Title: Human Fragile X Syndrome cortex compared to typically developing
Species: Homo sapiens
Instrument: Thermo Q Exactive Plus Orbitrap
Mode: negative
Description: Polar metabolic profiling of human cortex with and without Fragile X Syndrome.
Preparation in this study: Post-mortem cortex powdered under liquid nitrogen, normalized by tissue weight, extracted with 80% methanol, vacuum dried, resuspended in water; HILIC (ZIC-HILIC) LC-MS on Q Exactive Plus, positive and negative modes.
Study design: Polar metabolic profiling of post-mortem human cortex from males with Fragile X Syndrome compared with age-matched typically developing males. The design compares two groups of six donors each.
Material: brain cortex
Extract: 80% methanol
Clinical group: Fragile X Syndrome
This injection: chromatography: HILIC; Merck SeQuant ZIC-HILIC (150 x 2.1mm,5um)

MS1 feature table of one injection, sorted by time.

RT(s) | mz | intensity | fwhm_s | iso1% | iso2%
843 | 136.051 | 1.3e5 | 10 | - | -
843 | 133.051 | 8.5e4 | 19 | - | -
843 | 110.035 | 7.9e4 | 9 | - | -
843 | 124.050 | 7.4e4 | 10 | - | -
843 | 81.044 | 6.9e4 | 18 | - | -
843 | 189.077 | 6.2e4 | 18 | - | -
843 | 186.078 | 6.2e4 | 9 | - | -
843 | 177.077 | 4.7e4 | 9 | - | -
843 | 173.046 | 4.6e4 | 7 | - | -
843 | 286.912 | 4.5e4 | 58 | - | -
843 | 187.062 | 4.5e4 | 23 | - | -
843 | 160.051 | 4.4e4 | 18 | - | -
843 | 97.039 | 4.4e4 | 19 | - | -
843 | 99.019 | 4.2e4 | 7 | - | -
843 | 172.062 | 3.6e4 | 13 | - | -
843 | 135.030 | 3.6e4 | 9 | - | -
843 | 152.046 | 3.5e4 | 7 | - | -
848 | 94.992 | 1.5e5 | 44 | - | -
848 | 96.976 | 9.7e4 | 104 | - | -
849 | 121.028 | 2.7e5 | 10 | - | -
849 | 78.958 | 1.7e5 | 9 | - | -
851 | 131.035 | 7.9e4 | 4 | - | -
851 | 93.008 | 4.3e4 | 31 | - | -
851 | 177.077 | 3.3e4 | 10 | - | -
852 | 125.035 | 3.9e4 | 9 | - | -
856 | 131.035 | 5.1e4 | 7 | - | -
858 | 78.958 | 1.8e5 | 15 | - | -
861 | 143.107 | 2.3e5 | 26 | - | -
861 | 131.035 | 5.0e4 | 4 | - | -
862 | 168.049 | 3.0e4 | 37 | - | -
865 | 107.043 | 3.7e4 | 13 | - | -
867 | 157.051 | 6.6e4 | 10 | - | -
867 | 131.035 | 6.3e4 | 7 | - | -
867 | 133.051 | 6.0e4 | 9 | - | -
867 | 107.024 | 3.5e4 | 18 | - | -
867 | 149.046 | 3.3e4 | 9 | - | -
867 | 173.046 | 3.2e4 | 9 | - | -
867 | 146.071 | 3.1e4 | 4 | - | -
867 | 177.077 | 3.0e4 | 10 | - | -
867 | 133.040 | 2.9e4 | 35 | - | -
870 | 78.958 | 1.7e5 | 6 | - | -
872 | 254.982 | 1.4e5 | 20 | 8 | -
872 | 206.163 | 2.9e4 | 34 | - | -
874 | 96.968 | 1.8e5 | 47 | - | -
874 | 78.958 | 1.7e5 | 13 | - | -
880 | 74.992 | 1.5e5 | 15 | - | -
880 | 125.899 | 3.1e4 | 10 | - | -
881 | 148.051 | 1.0e5 | 10 | - | -
884 | 138.066 | 4.2e4 | 19 | - | -
884 | 130.050 | 4.0e4 | 57 | - | -
886 | 88.039 | 3.2e5 | 22 | - | -
886 | 132.056 | 2.2e5 | 29 | - | -
886 | 74.992 | 1.5e5 | 73 | - | -
886 | 121.040 | 1.5e5 | 22 | - | -
886 | 131.035 | 1.3e5 | 9 | - | -
886 | 134.035 | 1.3e5 | 19 | - | -
886 | 189.077 | 7.4e4 | 19 | - | -
886 | 186.078 | 6.8e4 | 18 | - | -
886 | 201.077 | 3.6e4 | 18 | - | -
886 | 119.060 | 3.2e4 | 15 | - | -
886 | 135.055 | 3.1e4 | 12 | - | -
887 | 129.091 | 1.8e5 | 56 | - | -
887 | 140.965 | 1.1e5 | 92 | - | -
887 | 160.051 | 5.4e4 | 19 | - | -
887 | 202.073 | 5.3e4 | 15 | - | -
887 | 210.078 | 4.2e4 | 15 | - | -
887 | 164.046 | 3.7e4 | 16 | - | -
890 | 78.958 | 1.6e5 | 9 | - | -
890 | 105.045 | 9.2e4 | 50 | - | -
890 | 156.056 | 3.6e4 | 7 | - | -
890 | 216.089 | 3.4e4 | 26 | - | -
894 | 131.035 | 8.1e4 | 4 | - | -
894 | 198.923 | 3.1e4 | 56 | - | -
894 | 174.066 | 3.0e4 | 13 | - | -
896 | 121.028 | 2.7e5 | 10 | - | -
896 | 138.940 | 3.2e4 | 70 | - | -
897 | 78.958 | 1.6e5 | 10 | - | -
902 | 131.035 | 9.2e4 | 6 | - | -
903 | 128.034 | 2.9e5 | 67 | - | -
903 | 113.034 | 3.1e4 | 20 | - | -
903 | 148.043 | 3.0e4 | 58 | - | -
905 | 146.035 | 4.4e4 | 7 | - | -
905 | 150.030 | 3.5e4 | 23 | - | -
905 | 135.030 | 3.0e4 | 7 | - | -
906 | 78.958 | 1.6e5 | 10 | - | -
906 | 162.959 | 1.3e5 | 70 | - | -
906 | 125.899 | 3.3e4 | 6 | - | -
906 | 158.046 | 3.0e4 | 7 | - | -
908 | 121.028 | 2.9e5 | 66 | - | -
908 | 123.044 | 1.8e5 | 53 | - | -
908 | 89.020 | 3.3e4 | 10 | - | -
909 | 178.933 | 3.3e4 | 42 | - | -
911 | 120.056 | 1.2e5 | 50 | - | -
911 | 130.040 | 1.2e5 | 18 | - | -
911 | 171.067 | 1.1e5 | 29 | - | -
911 | 146.071 | 3.9e4 | 16 | - | -
911 | 184.062 | 3.4e4 | 12 | - | -
911 | 213.089 | 2.9e4 | 9 | - | -
912 | 115.075 | 3.2e5 | 276 | - | -
912 | 91.029 | 1.6e5 | 47 | - | -
912 | 163.062 | 1.3e5 | 47 | - | -
912 | 92.024 | 1.1e5 | 23 | - | -
912 | 150.066 | 7.6e4 | 44 | - | -
912 | 162.066 | 7.0e4 | 18 | - | -
912 | 186.078 | 6.9e4 | 25 | - | -
912 | 149.046 | 6.6e4 | 23 | - | -
912 | 160.051 | 5.8e4 | 19 | - | -
912 | 125.035 | 5.5e4 | 42 | - | -
912 | 202.073 | 5.2e4 | 26 | - | -
912 | 146.035 | 5.1e4 | 16 | - | -
912 | 198.078 | 4.8e4 | 15 | - | -
912 | 133.086 | 2.9e4 | 19 | - | -
913 | 90.970 | 1.9e5 | 94 | - | -
915 | 96.968 | 1.6e5 | 9 | - | -
915 | 100.039 | 3.4e4 | 20 | - | -
915 | 206.163 | 3.0e4 | 80 | - | -
916 | 116.071 | 2.2e5 | 25 | - | -
916 | 133.051 | 1.3e5 | 26 | - | -
916 | 190.073 | 5.6e4 | 15 | - | -
916 | 177.077 | 5.4e4 | 18 | - | -
916 | 135.055 | 4.1e4 | 18 | - | -
916 | 86.023 | 4.0e4 | 53 | - | -
916 | 228.089 | 3.5e4 | 9 | - | -
916 | 126.055 | 3.3e4 | 37 | - | -
916 | 113.034 | 3.3e4 | 18 | - | -
916 | 148.043 | 3.1e4 | 13 | - | -
916 | 122.024 | 3.0e4 | 61 | - | -
918 | 160.892 | 3.2e4 | 16 | - | -
921 | 83.024 | 2.4e5 | 23 | - | -
921 | 132.056 | 2.2e5 | 9 | - | -
921 | 145.051 | 2.2e5 | 22 | - | -
921 | 131.035 | 1.7e5 | 16 | - | -
921 | 122.035 | 1.6e5 | 16 | - | -
921 | 136.051 | 1.6e5 | 15 | - | -
921 | 78.958 | 1.5e5 | 19 | - | -
921 | 121.051 | 1.1e5 | 28 | - | -
921 | 175.062 | 1.0e5 | 16 | - | -
921 | 108.019 | 9.7e4 | 23 | - | -
921 | 107.024 | 8.9e4 | 23 | - | -
921 | 124.050 | 8.5e4 | 23 | - | -
921 | 123.055 | 8.1e4 | 45 | - | -
921 | 147.067 | 7.7e4 | 25 | - | -
921 | 119.024 | 7.2e4 | 10 | - | -
921 | 95.024 | 7.1e4 | 15 | - | -
921 | 110.035 | 7.1e4 | 23 | - | -
921 | 144.056 | 5.1e4 | 26 | - | -
921 | 164.046 | 5.1e4 | 22 | - | -
921 | 137.035 | 5.1e4 | 28 | - | -
921 | 161.045 | 4.9e4 | 58 | - | -
921 | 99.019 | 4.5e4 | 9 | - | -
921 | 97.039 | 3.8e4 | 9 | - | -
921 | 216.089 | 3.6e4 | 18 | - | -
921 | 158.046 | 3.5e4 | 10 | - | -
921 | 152.046 | 3.5e4 | 20 | - | -
921 | 151.050 | 3.3e4 | 42 | - | -
921 | 110.024 | 3.2e4 | 57 | - | -
921 | 123.019 | 3.1e4 | 29 | - | -
922 | 157.051 | 1.2e5 | 25 | - | -
922 | 118.040 | 1.2e5 | 29 | - | -
922 | 187.062 | 7.3e4 | 18 | - | -
922 | 133.040 | 6.6e4 | 12 | - | -
922 | 173.046 | 6.1e4 | 16 | - | -
922 | 172.062 | 5.7e4 | 18 | - | -
922 | 116.024 | 4.8e4 | 28 | - | -
922 | 174.066 | 4.1e4 | 15 | - | -
922 | 214.073 | 3.6e4 | 9 | - | -
922 | 158.035 | 3.2e4 | 7 | - | -
922 | 225.089 | 3.1e4 | 3 | - | -
925 | 107.035 | 2.1e5 | 19 | - | -
925 | 94.992 | 2.0e5 | 6 | - | -
927 | 131.035 | 6.2e4 | 6 | - | -
930 | 143.107 | 2.3e5 | 7 | - | -
930 | 174.040 | 1.2e5 | 9 | - | -
930 | 123.901 | 7.7e4 | 162 | - | -
930 | 132.867 | 4.4e4 | 7 | - | -
937 | 90.970 | 1.8e5 | 26 | - | -
937 | 149.046 | 3.8e4 | 9 | - | -
937 | 107.024 | 3.5e4 | 7 | - | -
937 | 162.066 | 3.3e4 | 12 | - | -
937 | 89.020 | 3.1e4 | 9 | - | -
938 | 123.044 | 1.8e5 | 10 | - | -
938 | 145.051 | 9.0e4 | 10 | - | -
938 | 131.035 | 4.4e4 | 7 | - | -
938 | 145.061 | 3.3e4 | 19 | - | -
941 | 88.039 | 3.1e5 | 28 | - | -
941 | 143.107 | 2.5e5 | 12 | - | -
941 | 94.992 | 2.4e5 | 15 | - | -
941 | 117.927 | 2.0e5 | 45 | - | -
941 | 116.071 | 1.9e5 | 23 | - | -
941 | 150.066 | 5.9e4 | 6 | - | -
950 | 117.927 | 2.7e5 | 10 | - | -
950 | 90.970 | 1.9e5 | 29 | - | -
951 | 125.899 | 3.0e4 | 9 | - | -
954 | 174.040 | 1.1e5 | 7 | - | -
954 | 150.066 | 4.1e4 | 13 | - | -
957 | 116.071 | 1.5e5 | 7 | - | -
957 | 145.051 | 1.2e5 | 6 | - | -
957 | 122.035 | 1.0e5 | 15 | - | -
957 | 134.035 | 8.6e4 | 15 | - | -
957 | 99.925 | 8.2e4 | 38 | - | -
